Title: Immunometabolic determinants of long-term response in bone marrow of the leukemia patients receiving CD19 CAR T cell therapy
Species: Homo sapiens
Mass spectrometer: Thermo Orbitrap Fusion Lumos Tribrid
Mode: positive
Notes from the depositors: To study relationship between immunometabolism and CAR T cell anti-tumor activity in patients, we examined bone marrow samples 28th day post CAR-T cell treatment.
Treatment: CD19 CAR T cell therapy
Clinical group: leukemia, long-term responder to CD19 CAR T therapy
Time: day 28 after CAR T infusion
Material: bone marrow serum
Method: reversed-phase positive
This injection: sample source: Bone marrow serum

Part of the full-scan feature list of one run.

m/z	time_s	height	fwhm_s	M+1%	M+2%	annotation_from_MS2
158.1540	524	8.5e6	3	8	-	C9H20NO+
454.1144	527	6.9e6	2	25	-	C22H18F2N5O2S+
167.0855	527	1.3e7	3	11	-
414.3004	530	4.8e7	2	29	4	C26H40NO3+
432.3108	530	1.9e7	2	28	-	C26H42NO4+
450.3214	530	1.5e7	2	28	-	Glycoursodeoxycholic acid, C26H43NO5 [M+H]+
372.3107	538	9.5e6	2	22	-	C21H42NO4+
286.1439	540	1.4e7	3	20	-	Piperine, C17H19NO3 [M+H]+
376.2594	542	1.2e8	2	23	3	C21H34N3O3+
393.2861	542	3.2e7	2	21	-
421.3175	542	1.1e7	2	26	-
398.2414	542	8.1e6	2	18	-
327.0082	543	7.1e6	3	9	98
422.1425	544	2.1e7	2	24	-
398.3265	544	7.9e6	3	29	3	C23H44NO4+
424.3423	550	1.6e7	2	25	-	C25H46NO4+
454.1144	553	6.7e6	2	22	-	C22H18F2N5O2S+
415.2117	554	4.8e7	3	27	4
460.2694	554	1.5e7	3	28	5	C26H38NO6+
432.2381	554	1.4e7	3	27	5
437.1935	554	1.0e7	3	27	4
100.5099	558	5.7e6	16	-	-
400.3421	559	2.5e7	3	25	-	C23H46NO4+
377.1665	561	6.7e6	3	24	-
438.1196	562	1.6e9	3	26	4	C22H18F2N5OS+
224.0631	562	7.3e7	2	10	-	C10H8F2N3O+
369.0867	562	6.1e7	2	21	4
215.0637	562	2.1e7	2	11	-	C12H11N2S+
932.1499	562	1.3e7	2	60	-
931.1503	562	7.9e6	2	-	-
127.0353	562	6.4e6	2	-	-	C7H5F2+
426.3581	563	4.1e7	2	27	-	C25H48NO4+
357.2788	564	2.9e7	2	25	-
112.0178	569	6.9e6	2	-	-
428.3734	578	6.0e6	2	31	-
241.1984	581	5.5e6	52	-	-
452.2774	582	5.4e6	3	22	-	LPE 16:1, C21H42NO7P [M+H]+
542.3242	583	1.7e7	3	29	6	LPC 20:5, C28H48NO7P [M+H]+
199.1693	585	5.6e6	3	11	-
431.3156	587	7.0e6	3	30	-	C27H42O4 [M+H]+
478.2928	587	5.5e6	3	29	-
526.2927	588	4.8e7	3	28	5	C27H45NO7P+
468.3083	589	3.6e7	4	24	4	LPC 14:0, C22H46NO7P [M+H]+
112.0185	589	1.0e7	2	-	-
518.3240	590	1.5e7	7	29	5	LPC 18:3, C26H48NO7P [M+H]+
502.2928	591	1.1e8	3	28	5
478.2927	594	8.4e7	3	25	4	LPC 15:2, C23H44NO7P [M+H]+
528.3084	598	7.9e6	3	31	-	LPE 22:5, C27H46NO7P [M+H]+
116.9619	599	6.1e6	12	-	-
494.3241	600	8.3e7	6	27	4
484.2542	603	5.8e6	3	31	-
568.3397	603	4.0e7	3	30	6	LPC 22:6, C30H50NO7P [M+H]+
291.2532	604	1.2e8	3	17	2
308.2798	604	6.6e7	3	16	2	C16H38NO4+
335.2793	604	5.6e7	3	18	3	C18H39O5+
313.2352	604	4.4e7	3	15	2
352.3058	604	4.2e7	3	21	3	C18H42NO5+
336.3109	604	2.2e7	3	19	2
357.2612	604	1.7e7	3	19	-
112.0186	604	1.3e7	2	-	-
380.3371	604	1.1e7	3	25	-
504.3086	606	8.9e6	3	26	-	LPE 20:3, C25H46NO7P [M+H]+
116.9619	606	7.0e6	8	-	-
100.5111	608	1.3e7	2	-	-
528.3085	608	1.0e7	3	27	-	LPE 22:5, C27H46NO7P [M+H]+
566.3214	609	6.3e6	4	29	-
544.3398	610	2.3e8	4	32	6	LPC 20:4, C28H50NO7P [M+H]+
100.5110	610	1.4e7	2	-	-
300.6337	610	1.2e7	4	-	-
301.1332	610	1.2e7	4	52	-
601.2580	610	6.5e6	4	34	10
116.9619	610	6.3e6	3	-	-
572.7996	610	5.6e6	3	66	-
112.0185	610	1.4e7	2	-	-
305.2689	612	1.7e7	5	19	-
322.2953	612	1.3e7	5	17	-	C17H40NO4+
350.3265	612	6.3e6	5	23	-
327.2507	612	5.4e6	4	25	-
454.2929	612	3.3e7	3	23	3	LPE 16:0, C21H44NO7P [M+H]+
112.0179	614	1.6e7	6	-	-
116.9619	614	7.5e6	6	-	-
111.5191	614	2.0e7	62	-	-
144.9569	614	5.8e6	13	-	-
513.1766	616	9.4e6	3	26	-
520.3397	618	4.5e8	6	29	5
774.5638	618	2.4e7	37	49	13
542.3217	618	1.6e7	5	29	-
577.2581	618	1.0e7	6	32	6
759.5723	618	8.0e6	90	-	-
1039.6713	618	7.9e6	4	53	19
548.2998	618	7.6e6	4	-	-
756.5535	618	6.5e6	31	-	-	PC 34:3, C42H78NO8P [M+H]+
100.0114	618	4.6e7	2	-	-
289.1330	618	2.0e7	7	43	-
112.0179	618	1.7e7	6	-	-
288.6337	618	1.7e7	7	-	-
548.7997	618	1.2e7	4	71	-
482.3239	618	7.3e6	7	28	9
124.0869	619	8.6e6	2	-	-	C6H10N3+
100.5099	620	1.5e7	13	-	-
800.5786	620	6.6e6	67	49	-
116.9619	620	6.5e6	3	-	-
480.3085	621	3.6e7	3	24	-	LPE 18:1, C23H46NO7P [M+H]+
575.2557	622	1.2e7	3	54	-
570.3554	622	8.8e6	6	28	7	LPC 22:5, C30H52NO7P [M+H]+
157.9885	622	7.1e6	85	6	-
100.5112	623	1.4e7	2	-	-
758.5688	624	1.6e7	91	-	-	PC 34:2, C42H80NO8P [M+H]+
100.0111	626	4.9e7	47	-	-
111.0202	626	3.8e7	110	-	-
116.9619	626	7.2e6	13	-	-
112.0186	628	1.4e7	2	-	-
124.0869	628	1.0e7	2	-	-
525.3743	630	2.0e7	23	-	-
140.9857	630	1.4e7	74	-	-
524.3709	633	6.8e7	24	-	-	LPC 18:0, C26H54NO7P [M+H]+
221.1168	633	6.7e6	3	-	-
116.9619	637	6.5e6	11	-	-
335.1516	642	1.1e7	2	-	-
336.1497	642	7.5e6	2	-	-
269.0995	643	5.2e7	4	19	4	C17H17OS+
547.3587	648	8.8e6	15	-	-
546.3553	650	2.9e7	15	-	-	C26H54NNaO7P+
637.3053	650	2.0e7	3	33	6
682.3628	650	1.0e7	3	42	-
100.5099	657	1.4e7	6	-	-
123.0804	657	6.0e6	13	-	-	C8H11O+
116.9619	657	5.5e6	24	-	-
453.3187	658	6.1e6	3	26	-
235.1324	659	1.1e7	3	-	-
359.7436	660	1.2e7	2	-	-
235.6316	660	8.9e6	3	-	-
359.2441	660	7.3e6	3	-	-
190.9988	660	6.6e6	3	-	-
140.9857	661	1.3e7	16	-	-
264.1595	662	3.6e7	25	16	-	C15H22NO3+
337.1672	662	2.1e7	3	-	-
144.9569	662	9.2e6	47	-	-
339.1626	662	8.1e6	3	19	21
496.3398	662	2.4e7	22	27	5	LPC 16:0, C24H50NO7P [M+H]+
185.9835	662	1.9e7	48	-	-
770.3677	662	5.5e6	3	72	57
256.2635	663	1.1e7	3	16	-
532.2515	665	4.2e7	3	37	6
798.5635	665	8.0e6	50	48	-	C44H81NO9P+
359.7436	666	7.2e7	3	45	-
524.8823	666	3.4e7	3	65	-
359.2443	666	3.0e7	3	-	-
353.2663	666	2.5e7	2	21	-
313.2740	666	1.4e7	3	22	-	C19H37O3+
175.9547	666	9.8e6	3	-	-
331.2844	666	8.7e6	3	20	-
690.0212	666	6.5e6	3	90	-
235.1324	666	1.9e7	5	-	-
235.6317	666	1.5e7	5	43	-
190.9988	666	1.2e7	5	5	-
139.9879	668	3.1e7	105	4	35
184.9857	668	1.6e7	76	4	38
554.1757	670	1.4e7	2	45	34
371.1011	670	1.4e7	2	24	18
355.0699	670	6.9e6	2	27	14
124.0869	671	2.9e7	2	-	-	C6H10N3+
385.7594	671	8.8e6	2	50	-
385.2598	671	6.3e6	2	-	-
532.2515	673	9.8e7	3	33	5
112.0179	673	1.3e7	9	-	-
123.0804	673	6.1e6	13	-	-
521.4200	674	1.7e7	3	37	5
561.4125	674	1.1e7	3	30	-
112.0179	676	1.3e7	18	-	-
563.4279	676	1.1e7	3	33	-
469.3886	676	7.4e6	5	37	-	C28H53O5+
100.5100	678	9.3e6	8	-	-
140.9857	678	9.2e6	14	-	-
491.3706	681	7.5e6	3	29	-
563.4280	682	3.4e7	3	35	8
395.2203	682	5.6e6	4	27	39
455.3343	686	1.4e7	3	26	-
264.1594	687	5.0e7	30	17	-	C15H22NO3+
563.4280	687	1.8e7	3	32	6
380.2093	687	7.2e6	4	23	42
617.4739	687	6.3e6	4	38	13
577.4822	687	6.0e6	7	39	-
615.4593	687	1.7e7	7	37	-
550.6285	690	1.3e7	3	45	-
583.2549	695	1.2e7	3	-	-
1169.5309	695	6.1e6	3	66	24
585.2701	696	9.0e7	4	35	7
299.1392	696	4.9e7	4	18	2
581.2395	696	8.9e6	3	39	-
283.1078	696	6.3e6	3	-	-	C16H15N2O3+
584.2625	696	2.8e7	6	-	-
563.4281	697	6.9e6	2	27	-
566.9294	698	8.4e6	3	70	-
381.2976	699	1.8e7	3	25	-
341.3050	699	1.2e7	3	22	-	C21H41O3+
387.7750	699	9.9e6	4	59	-
359.3156	699	8.8e6	3	23	-	MG 18:0, C21H42O4 [M+H]+
387.2756	699	5.7e6	4	-	-
615.4595	701	6.3e6	5	39	-
628.1947	701	2.5e7	3	55	38
656.2260	701	6.3e6	2	53	45
122.0964	702	6.3e6	3	-	-	C8H12N+
141.9833	702	5.5e6	21	-	-
577.4824	704	6.4e6	17	44	-	C36H65O5+
617.4749	706	1.4e7	18	35	-
144.9822	707	1.5e7	79	5	43
122.0964	707	6.8e6	6	-	-	C8H12N+
122.0964	710	6.6e6	4	-	-	C8H12N+
111.0202	715	8.6e6	8	-	-
122.0964	715	6.5e6	4	-	-	C8H12N+
122.0964	718	7.6e6	6	-	-	C8H12N+
122.0964	724	6.7e6	5	-	-	C8H12N+
619.4906	728	1.6e7	12	39	11
122.0964	729	7.3e6	8	-	-	C8H12N+
124.0869	732	5.2e7	2	6	-	C6H10N3+
850.2505	734	6.1e6	6	82	70
708.5114	735	8.6e7	9	48	13
702.2137	735	1.6e7	3	66	48
663.4538	736	9.5e7	9	45	12
680.4800	736	1.4e7	8	49	12
607.3912	736	8.3e6	9	46	10	C38H56O4P+
685.4352	736	6.5e6	8	49	13
122.0964	739	7.8e6	12	-	-	C8H12N+
338.3418	744	1.6e7	3	26	3	C22H44NO+
122.0964	749	6.6e6	6	-	-	C8H12N+
124.0869	754	3.7e7	2	7	-	C6H10N3+
122.0964	755	5.9e6	18	-	-	C8H12N+
537.5353	756	9.0e6	10	-	-
369.3515	763	9.4e6	10	-	-	C27H45+
619.4907	763	8.1e6	4	37	12
123.0804	763	6.9e6	67	-	-	C8H11O+
122.0964	776	9.6e6	5	-	-	C8H12N+
247.1667	777	9.7e6	10	13	-
124.0757	778	1.0e7	2	-	-
194.1176	778	6.2e6	3	-	-
100.5099	779	1.7e8	2	-	-
125.9721	779	1.4e7	2	-	-
117.9592	779	1.1e7	2	-	-
111.0203	780	4.8e8	2	1	7
291.8900	780	3.9e7	5	-	-
332.9163	780	1.4e7	6	-	-
145.9804	780	9.8e6	3	-	-
114.0164	780	8.6e6	2	-	-
295.8820	780	8.5e6	6	-	-
190.9782	780	7.6e6	4	-	-
309.9005	780	6.4e6	5	-	-
440.8186	780	5.9e6	4	-	-
139.9879	780	7.9e8	4	5	38
184.9856	780	4.7e8	4	6	41
112.0184	780	2.2e8	2	-	-
140.9956	780	1.4e8	4	5	39
143.9589	780	1.1e8	4	4	39
292.8878	780	1.1e8	6	-	-
333.9142	780	5.3e7	6	-	-
143.9808	780	4.0e7	4	-	-
294.8832	780	4.0e7	6	-	-
161.9695	780	3.1e7	4	-	-
116.9718	780	2.8e7	3	-	-
207.0175	780	2.7e7	6	-	-
188.9785	780	2.5e7	4	-	-
165.9909	780	2.3e7	6	-	-
310.8983	780	1.9e7	6	-	-
117.9594	780	1.8e7	4	-	-
112.5195	780	1.7e7	6	-	-
100.9566	780	1.4e7	4	-	-
131.5335	780	1.2e7	3	-	-
163.9650	780	1.1e7	3	-	-
101.0100	780	1.0e7	6	-	-
167.9863	780	1.0e7	5	-	-
209.0129	780	9.8e6	5	-	-
412.8235	780	7.9e6	5	-	-
127.9676	780	7.8e6	3	-	-
665.6729	780	7.1e6	6	-	-
158.9860	780	6.9e6	7	-	-
441.8161	780	6.9e6	4	-	-
414.8192	780	6.9e6	6	-	-
144.9887	780	6.8e6	4	-	-
296.8808	780	6.1e6	6	-	-
147.9519	780	5.9e6	3	-	-
117.9797	780	5.9e6	4	-	-
111.0202	781	5.5e8	3	1	6
100.5099	781	2.5e8	4	-	-
115.9640	781	4.6e7	6	-	-
100.9669	781	2.5e7	8	-	-
335.9099	781	1.7e7	6	-	-
156.9906	781	1.6e7	7	-	-
101.0115	781	1.6e7	6	-	-
102.5084	781	1.2e7	3	-	-
666.6711	781	6.6e6	5	59	42
561.7519	781	5.5e6	5	-	-
100.0112	781	5.3e8	7	0	1
112.0178	781	2.0e8	6	-	-
140.9857	781	1.8e8	7	6	30
111.5204	781	1.7e8	2	-	-
116.9619	781	8.4e7	7	2	13
157.9885	781	5.4e7	8	6	-
111.5220	781	4.5e7	2	-	-
101.5086	781	3.4e7	5	-	-
162.9674	781	2.1e7	7	-	-
166.9888	781	1.7e7	8	-	-
208.0153	781	1.3e7	7	-	-
117.9697	781	9.5e6	7	-	-
664.6754	781	7.3e6	6	-	-
312.8938	781	6.7e6	7	-	-
185.9835	782	2.0e8	7	5	-
334.9120	782	1.6e8	6	-	-
144.9568	782	1.3e8	7	4	-
293.8856	782	1.0e8	6	-	-
311.8962	782	3.6e7	6	-	-
141.9935	782	3.4e7	8	5	-
413.8215	782	9.8e6	6	-	-
108.5175	782	8.1e6	5	-	-
562.7498	782	6.9e6	6	-	-
517.7422	782	5.6e6	4	-	-
111.5191	783	1.6e8	6	-	-
111.0203	783	3.4e8	2	-	-
144.9821	784	1.1e7	12	-	-
264.1595	784	7.5e7	6	16	1	C15H22NO3+
101.5091	785	1.7e7	2	-	-
100.5099	785	1.1e8	4	-	-
349.1076	786	1.2e7	7	18	-
274.9148	786	6.8e6	4	-	-
125.9862	787	1.2e7	3	-	-
167.0128	787	7.0e6	6	-	-
348.6082	788	1.2e7	6	-	-
349.6072	788	5.9e6	7	37	-
297.6462	789	5.5e7	7	37	-
297.1469	789	3.4e7	8	-	-
267.6470	789	2.3e7	7	29	-
100.5106	789	4.1e7	4	-	-
515.3130	789	1.0e7	7	59	-
598.2650	789	6.2e6	7	-	-
524.2994	790	2.0e7	7	-	-
553.2585	790	1.2e7	6	52	-
599.2634	790	1.0e7	8	42	11
552.7588	790	7.7e6	6	-	-
276.6523	790	6.7e6	8	27	-
307.1500	790	6.2e6	8	30	-
288.1605	790	5.5e6	7	41	-
524.7993	790	2.8e7	6	64	-
306.1522	790	1.5e7	8	34	-
758.5687	790	6.0e6	10	57	17	PC 34:2, C42H80NO8P [M+H]+
524.3708	791	1.1e7	11	29	6
496.3399	791	6.6e8	8	27	5
100.5128	791	7.7e6	4	-	-
991.6715	792	2.2e7	6	51	17	C48H101N2O14P2+
223.9885	792	6.4e6	19	-	-
518.3216	794	2.1e7	8	35	-	LPC 16:0, C24H50NO7P [M+Na]+
100.0116	796	3.1e7	3	-	-
165.9829	796	5.9e6	24	-	-
113.9636	800	8.0e6	3	-	-
522.3553	802	3.8e7	12	28	-	LPC 18:1, C26H52NO7P [M+H]+
154.9902	806	1.1e7	6	-	-
182.9853	809	8.6e6	22	5	-
110.0201	809	7.8e6	20	-	-
113.9637	811	3.4e7	25	2	-
141.9586	811	1.3e7	23	3	-
154.9903	812	1.4e7	19	-	-
128.9508	813	7.9e6	11	-	-
186.9563	813	1.2e7	57	4	-
169.9773	817	8.9e6	51	-	-
282.9105	821	7.0e6	22	14	-
258.8866	830	8.7e6	13	13	3
113.9636	834	1.7e7	19	-	-
137.9873	834	6.1e6	90	4	-
158.9613	837	4.2e7	61	-	-
128.9507	837	9.3e6	55	-	-
162.9981	845	6.1e6	71	-	-
190.9931	848	6.9e6	68	-	-
113.9638	850	1.0e7	3	-	-
113.9636	853	1.1e7	5	-	-
113.9636	859	1.0e7	6	-	-
113.9636	863	9.2e6	6	-	-
113.9637	868	8.4e6	5	-	-
139.9822	870	1.8e7	31	-	-
113.9637	875	8.4e6	6	-	-
113.9637	880	7.7e6	11	-	-
113.9638	889	6.7e6	2	-	-
139.9822	891	2.2e7	23	-	-
